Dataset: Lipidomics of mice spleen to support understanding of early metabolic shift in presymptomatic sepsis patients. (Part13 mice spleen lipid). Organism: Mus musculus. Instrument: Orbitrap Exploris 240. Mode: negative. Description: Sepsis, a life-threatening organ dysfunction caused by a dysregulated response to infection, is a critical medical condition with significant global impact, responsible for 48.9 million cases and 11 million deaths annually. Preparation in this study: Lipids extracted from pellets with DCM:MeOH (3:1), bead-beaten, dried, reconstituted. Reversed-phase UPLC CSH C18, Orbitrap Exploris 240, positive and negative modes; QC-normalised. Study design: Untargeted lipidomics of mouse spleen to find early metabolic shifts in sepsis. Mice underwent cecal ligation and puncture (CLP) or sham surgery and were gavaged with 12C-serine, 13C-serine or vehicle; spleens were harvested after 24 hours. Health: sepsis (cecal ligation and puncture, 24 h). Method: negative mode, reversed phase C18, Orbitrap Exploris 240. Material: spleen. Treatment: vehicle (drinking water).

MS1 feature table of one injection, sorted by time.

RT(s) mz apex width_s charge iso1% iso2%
224 774.069 2.3e5 6 - - -
225 225.025 1.5e6 5 - - -
225 298.047 1.2e6 5 - - -
225 746.167 1.1e6 6 1 63 48
225 754.177 9.3e5 5 - - -
225 507.121 7.8e5 4 1 44 -
225 203.074 7.5e5 4 - - -
225 763.156 5.8e5 4 - - -
225 433.103 5.4e5 4 - - -
225 764.157 5.4e5 5 - - -
225 849.123 5.3e5 6 1 67 84
225 841.172 5.0e5 6 1 55 -
225 812.100 5.0e5 5 - - -
225 765.154 4.6e5 4 1 58 -
225 834.042 3.0e5 12 - - -
225 378.918 2.7e5 8 - - -
225 798.168 2.6e5 6 - - -
225 310.931 2.5e5 34 - - -
225 373.045 2.1e5 5 - - -
226 445.084 7.7e5 4 - - -
226 709.169 6.1e5 5 1 64 48
226 783.097 5.1e5 5 1 50 63
226 317.071 4.5e5 3 - - -
226 896.082 4.0e5 6 - - -
226 431.103 3.7e5 4 - - -
226 315.058 3.0e5 4 - - -
226 807.043 2.9e5 9 - - -
226 881.077 2.8e5 4 - - -
226 357.013 1.5e6 4 1 26 17
226 813.102 4.2e5 5 1 81 -
226 745.118 4.0e5 3 - - -
226 878.077 3.8e5 7 1 72 -
226 773.068 2.8e5 5 - - -
227 869.052 4.2e5 9 - - -
227 868.129 2.6e5 5 - - -
228 669.120 1.4e6 4 - - -
228 670.121 1.0e6 3 - - -
228 645.130 9.2e5 4 1 59 70
228 671.119 8.4e5 3 1 32 -
228 443.247 7.1e5 6 1 39 -
